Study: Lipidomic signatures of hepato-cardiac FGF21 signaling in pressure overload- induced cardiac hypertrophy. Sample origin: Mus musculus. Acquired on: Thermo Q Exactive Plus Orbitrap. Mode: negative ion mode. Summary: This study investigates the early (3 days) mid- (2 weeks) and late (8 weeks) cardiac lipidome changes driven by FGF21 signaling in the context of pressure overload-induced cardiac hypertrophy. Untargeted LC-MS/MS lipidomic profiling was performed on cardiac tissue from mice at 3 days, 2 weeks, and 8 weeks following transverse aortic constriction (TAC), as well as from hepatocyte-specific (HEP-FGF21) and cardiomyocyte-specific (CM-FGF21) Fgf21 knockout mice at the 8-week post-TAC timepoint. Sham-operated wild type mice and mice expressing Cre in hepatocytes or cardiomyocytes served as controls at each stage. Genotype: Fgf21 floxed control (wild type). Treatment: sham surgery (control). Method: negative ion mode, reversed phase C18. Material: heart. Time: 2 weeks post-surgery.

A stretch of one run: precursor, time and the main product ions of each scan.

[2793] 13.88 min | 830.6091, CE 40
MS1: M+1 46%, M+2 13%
59.012 142
71.012 107
78.957 388
89.023 115
101.023 66
113.023 51
115.919 53
140.010 93
179.056 38
196.038 50
279.234 63
283.242 294
327.234 999
403.816 36
502.369 69
520.379 218
784.666 268
830.609 538

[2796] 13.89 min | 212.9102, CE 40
68.994 48
112.984 35
116.994 24
118.923 999
128.995 15
138.884 11
142.992 15
144.989 21
149.000 16
152.995 16
164.996 32
169.086 10
172.986 12
173.002 22
192.990 72
193.008 26
212.911 280

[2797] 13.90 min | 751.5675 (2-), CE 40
104.924 28
115.919 999
116.928 29
148.354 25
158.975 364
173.660 24
266.107 26
576.199 27
657.510 31
807.855 32
959.581 31
1112.233 28

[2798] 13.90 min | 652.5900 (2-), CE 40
104.505 119
115.919 126
156.568 115
179.040 130
339.081 115
350.343 265
385.853 121
606.584 999

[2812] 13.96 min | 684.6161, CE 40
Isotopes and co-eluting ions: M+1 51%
50.048 29
266.738 33
267.234 111
338.346 70
339.328 83
364.361 66
380.355 93
382.370 114
394.372 93
439.521 36
463.044 35
638.612 999
638.716 59

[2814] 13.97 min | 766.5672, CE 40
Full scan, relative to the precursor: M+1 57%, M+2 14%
99.924 32
115.919 999
116.927 31
132.922 13
158.974 224
303.234 12

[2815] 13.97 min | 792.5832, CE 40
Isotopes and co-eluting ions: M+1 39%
99.925 49
115.919 999
116.154 33
116.926 42
158.139 31
158.974 269
307.234 39
706.062 32

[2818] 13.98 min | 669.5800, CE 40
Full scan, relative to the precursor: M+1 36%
61.987 999

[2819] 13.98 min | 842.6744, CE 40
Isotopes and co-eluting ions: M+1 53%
59.012 233
71.012 460
72.992 51
85.028 78
87.007 48
89.023 414
95.013 38
101.023 294
113.023 153
119.034 158
131.034 36
143.034 58
161.045 66
179.055 94
353.344 45
378.378 47
634.620 135
796.669 999

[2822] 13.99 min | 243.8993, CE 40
61.987 999
83.874 10
99.924 35
115.919 998
116.927 24
119.922 18
132.922 18
151.913 19
158.975 162
159.893 16
174.870 13
197.906 187
200.850 20
215.846 44
217.901 61
243.900 196

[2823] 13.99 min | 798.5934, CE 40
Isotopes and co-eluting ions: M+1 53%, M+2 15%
65.041 15
78.957 37
89.023 18
98.101 16
115.919 999
116.919 20
116.927 47
158.975 263
175.134 15
191.065 16
387.859 20
404.318 18
500.587 20

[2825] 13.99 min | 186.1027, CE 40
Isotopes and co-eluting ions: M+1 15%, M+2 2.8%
61.987 105
71.888 21
92.994 29
99.924 96
100.014 24
100.944 124
115.919 913
116.919 53
116.995 46
127.888 37
142.897 33
145.076 38
158.892 48
170.071 175
184.042 40
186.103 999

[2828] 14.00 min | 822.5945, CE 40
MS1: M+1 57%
99.923 28
115.919 999
116.927 50
129.918 26
158.974 287
219.035 30
255.233 77
256.236 70
315.859 30
438.535 33
503.069 31
535.082 28
762.634 87

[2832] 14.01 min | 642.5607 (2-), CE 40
93.548 754
105.655 711
117.159 694
177.247 712
203.763 758
271.923 881
338.495 760
596.586 999
713.924 843
1025.495 844
1100.141 869

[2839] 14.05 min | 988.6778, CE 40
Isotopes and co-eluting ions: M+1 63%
99.924 27
115.919 999
116.927 21
142.141 19
158.975 302
190.778 17
256.090 18
292.729 19
361.352 22
510.121 23
926.417 20

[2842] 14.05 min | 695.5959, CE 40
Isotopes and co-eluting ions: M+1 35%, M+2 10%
61.987 999
115.919 93
158.975 24
166.057 10
242.250 11

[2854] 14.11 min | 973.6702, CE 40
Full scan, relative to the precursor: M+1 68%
99.924 30
113.925 11
115.919 999
116.927 21
132.922 16
158.974 311

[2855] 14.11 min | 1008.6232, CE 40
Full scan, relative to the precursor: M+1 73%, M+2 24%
78.958 904
89.924 183
90.922 528
90.932 939
91.930 999
93.945 220
105.919 104
107.925 355
109.940 235
146.922 90
147.920 129
149.936 905
192.929 316
193.926 700
327.235 367
618.364 285
757.557 87
902.591 383

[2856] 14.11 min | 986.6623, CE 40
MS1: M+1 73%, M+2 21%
99.924 32
115.919 999
116.927 29
132.923 11
158.974 263

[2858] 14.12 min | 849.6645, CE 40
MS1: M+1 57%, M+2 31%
78.957 999
162.884 28
168.042 215
246.905 26
524.978 26
556.558 27
587.165 25
799.522 35
799.672 608

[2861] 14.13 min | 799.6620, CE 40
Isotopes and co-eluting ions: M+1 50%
78.957 999
96.968 12
168.042 198
799.672 519

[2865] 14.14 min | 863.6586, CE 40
70.897 57
78.957 999
80.962 247
89.023 62
105.113 55
168.042 222
170.046 72
255.235 91
312.299 92
313.104 58
364.960 61
398.201 66
551.729 69
801.678 101
802.675 76
803.684 758
827.685 353
863.654 99

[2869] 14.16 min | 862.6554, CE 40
71.012 19
78.957 999
80.962 108
96.969 15
119.033 17
122.984 18
168.042 170
169.046 42
170.046 31
223.792 16
255.233 104
311.297 30
339.329 44
800.678 50
801.683 69
802.682 654
826.686 106
862.657 51

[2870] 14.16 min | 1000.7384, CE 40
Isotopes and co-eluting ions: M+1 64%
78.957 275
97.109 51
115.919 73
125.892 78
126.890 63
152.994 61
157.094 67
255.234 379
283.243 163
327.234 563
351.281 70
476.673 63
500.267 63
667.304 64
695.615 59
866.484 72
1000.739 999

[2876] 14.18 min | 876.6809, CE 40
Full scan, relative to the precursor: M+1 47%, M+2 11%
61.987 999
74.007 21
78.958 107
86.965 22
113.904 28
151.849 25
188.788 27
215.270 27
276.789 23
319.793 23
368.364 38
409.150 24
437.956 24
597.049 33
799.674 67

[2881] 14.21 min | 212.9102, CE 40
63.912 11
68.994 58
69.884 15
112.984 39
116.995 32
118.923 999
144.990 31
152.995 25
164.996 24
172.985 16
173.002 34
192.990 83
193.008 34
212.911 226

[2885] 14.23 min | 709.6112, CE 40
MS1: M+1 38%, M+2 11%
61.987 999

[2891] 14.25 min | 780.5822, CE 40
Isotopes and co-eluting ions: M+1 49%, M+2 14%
99.924 26
115.919 999
116.927 25
158.975 240

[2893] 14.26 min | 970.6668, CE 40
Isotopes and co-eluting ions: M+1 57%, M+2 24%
99.924 30
115.919 999
116.927 30
132.922 11
158.974 270

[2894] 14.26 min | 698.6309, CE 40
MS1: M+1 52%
70.063 55
75.014 40
255.233 64
267.234 126
352.358 61
353.345 104
378.377 57
382.709 48
394.371 103
396.389 111
408.389 106
456.104 47
652.627 999

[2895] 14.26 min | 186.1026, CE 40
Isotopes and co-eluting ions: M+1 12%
67.020 21
92.994 32
99.924 29
115.919 111
116.994 72
145.076 31
158.892 44
166.991 44
168.798 24
170.071 151
184.041 25
186.103 999

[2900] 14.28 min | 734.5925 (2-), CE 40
112.984 999
130.095 21
131.172 24
135.372 23
449.734 24
474.892 23
768.174 25
827.072 31
943.330 24
1003.672 28

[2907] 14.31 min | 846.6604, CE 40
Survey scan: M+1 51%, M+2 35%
78.957 999
168.042 173
310.665 107
786.655 643
810.683 241
846.665 178

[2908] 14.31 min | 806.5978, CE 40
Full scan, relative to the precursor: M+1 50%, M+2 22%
107.144 38
115.919 999
116.928 54
158.974 252
390.159 48
653.631 52

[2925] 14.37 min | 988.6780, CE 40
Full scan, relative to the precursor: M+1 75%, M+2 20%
99.924 31
115.919 999
116.927 37
124.087 13
132.922 18
158.974 249
329.298 12
433.780 12
539.687 11
599.596 13
613.767 13
626.140 12
756.635 12

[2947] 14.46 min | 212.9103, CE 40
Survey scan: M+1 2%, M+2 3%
68.994 41
99.925 14
112.984 43
116.994 18
118.923 999
144.990 14
192.990 37
193.007 11
197.992 10
212.910 256

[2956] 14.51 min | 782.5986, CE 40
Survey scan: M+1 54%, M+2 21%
115.919 999
158.974 216
184.875 56
279.300 56
537.051 64
581.498 63
605.909 65
665.971 58

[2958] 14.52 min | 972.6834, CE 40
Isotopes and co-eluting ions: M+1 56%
89.028 58
99.924 85
105.063 49
115.919 999
158.974 222
260.895 66
274.037 55
444.759 57
464.654 53
503.676 58
635.451 62
654.813 57
782.613 58
866.290 58

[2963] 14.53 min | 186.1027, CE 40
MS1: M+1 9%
61.987 110
92.994 28
99.925 117
100.945 142
115.919 795
116.994 71
127.888 34
142.897 54
145.076 27
158.892 38
166.992 43
170.071 174
186.103 999

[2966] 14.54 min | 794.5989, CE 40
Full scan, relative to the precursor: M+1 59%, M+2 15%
99.924 27
115.919 999
116.927 24
132.922 13
158.974 216

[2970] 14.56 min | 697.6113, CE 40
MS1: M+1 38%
61.987 999
68.734 15

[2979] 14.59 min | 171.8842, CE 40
61.987 647
118.111 20
125.891 999
171.885 63

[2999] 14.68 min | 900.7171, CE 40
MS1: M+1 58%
71.012 216
89.023 160
100.088 92
101.023 166
140.924 103
297.117 116
336.820 114
522.454 100
523.828 111
674.655 239
681.849 110
684.706 127
706.276 110
854.712 999

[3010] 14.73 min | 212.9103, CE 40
66.089 12
68.994 49
99.924 13
112.984 35
116.994 28
118.923 999
144.990 35
152.995 22
164.996 45
172.986 16
173.001 24
192.990 99
212.910 279

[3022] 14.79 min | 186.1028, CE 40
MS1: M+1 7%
61.987 56
99.924 89
100.945 70
101.922 24
102.987 29
115.919 398
116.995 60
127.888 36
131.160 24
142.897 26
152.885 22
170.072 187
173.851 25
184.043 29
186.103 999

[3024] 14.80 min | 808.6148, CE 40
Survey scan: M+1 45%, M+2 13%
99.924 27
115.919 999
116.927 35
158.974 225
222.746 11
313.239 12
317.216 11
343.739 13

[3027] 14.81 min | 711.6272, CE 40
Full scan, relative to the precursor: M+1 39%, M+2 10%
61.987 999

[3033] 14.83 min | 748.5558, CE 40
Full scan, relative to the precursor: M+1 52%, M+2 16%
69.011 26
98.948 206
99.924 62
115.919 999
116.928 75
116.934 16
423.325 19
424.331 29
492.316 124
561.668 13
700.539 49
730.549 30
748.562 76

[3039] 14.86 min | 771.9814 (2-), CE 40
152.995 321
229.196 26
279.233 999
280.237 173
283.242 117
327.233 291
328.237 80
355.731 17
415.227 198
416.230 43
463.226 103
464.229 19
616.370 31
799.498 27
953.506 19
954.488 20
1215.724 48
1216.737 52

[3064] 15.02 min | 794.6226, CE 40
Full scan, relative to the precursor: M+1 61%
123.157 82
173.059 138
183.016 77
201.055 102
204.042 192
219.066 881
287.130 186
335.280 96
596.672 98
779.597 547
794.622 999

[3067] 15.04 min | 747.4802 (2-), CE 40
152.995 180
279.233 999
280.236 87
283.241 39
327.233 117
415.227 198
416.230 14
423.327 33
463.225 37
747.488 13
751.500 13
905.489 10
1167.739 24
1215.722 37
1216.739 11

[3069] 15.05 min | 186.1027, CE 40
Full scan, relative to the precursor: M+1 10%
70.061 46
131.896 48
142.897 64
170.071 145
186.103 999

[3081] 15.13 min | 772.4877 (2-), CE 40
152.995 488
206.296 62
279.233 999
280.237 129
281.248 921
283.243 237
327.233 518
415.225 338
417.242 120
463.227 147
552.625 71
679.520 61
911.328 60
1215.708 92

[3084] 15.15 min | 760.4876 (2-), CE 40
152.995 306
279.233 999
280.236 67
283.244 64
305.248 433
306.253 54
327.234 168
415.225 221
441.244 54
442.239 34
458.804 33
463.227 54
628.530 62
891.376 37
1010.736 33
1193.728 44
1215.724 61
1502.876 34

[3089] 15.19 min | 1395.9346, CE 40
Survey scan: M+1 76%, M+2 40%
96.968 49
134.984 19
152.995 414
227.201 240
253.218 61
279.233 787
363.196 41
381.206 14
415.227 204
433.236 61
643.436 294
669.453 39
695.467 337
699.465 31
751.492 24
779.437 43
831.463 30
1395.934 999

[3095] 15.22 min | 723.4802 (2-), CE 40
152.995 126
279.233 999
280.236 84
283.263 27
415.227 181
416.231 16
419.256 13
592.365 26
592.866 12
723.490 20
751.490 17
905.498 18
1167.727 62
1168.727 21

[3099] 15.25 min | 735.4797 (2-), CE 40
102.875 80
152.995 220
207.072 86
279.233 999
281.251 138
282.812 93
303.232 216
415.228 210
481.856 89
702.978 97

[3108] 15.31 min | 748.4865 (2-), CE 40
152.995 301
204.707 19
206.756 21
279.233 999
280.237 96
281.248 470
282.252 38
283.243 31
327.233 142
329.250 27
415.227 208
416.231 32
417.240 37
463.226 34
748.492 42
882.913 20
1169.741 36
1215.735 28

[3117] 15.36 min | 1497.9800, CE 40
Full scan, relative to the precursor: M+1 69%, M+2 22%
152.995 488
279.232 869
281.248 261
327.233 33
415.227 294
417.242 62
433.236 87
435.252 15
463.225 35
695.468 72
697.483 363
743.468 347
745.483 66
753.509 28
799.493 34
833.476 40
879.460 38
1497.982 999

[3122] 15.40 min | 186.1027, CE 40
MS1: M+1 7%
96.077 36
116.995 69
145.076 67
158.892 61
170.071 233
186.103 999
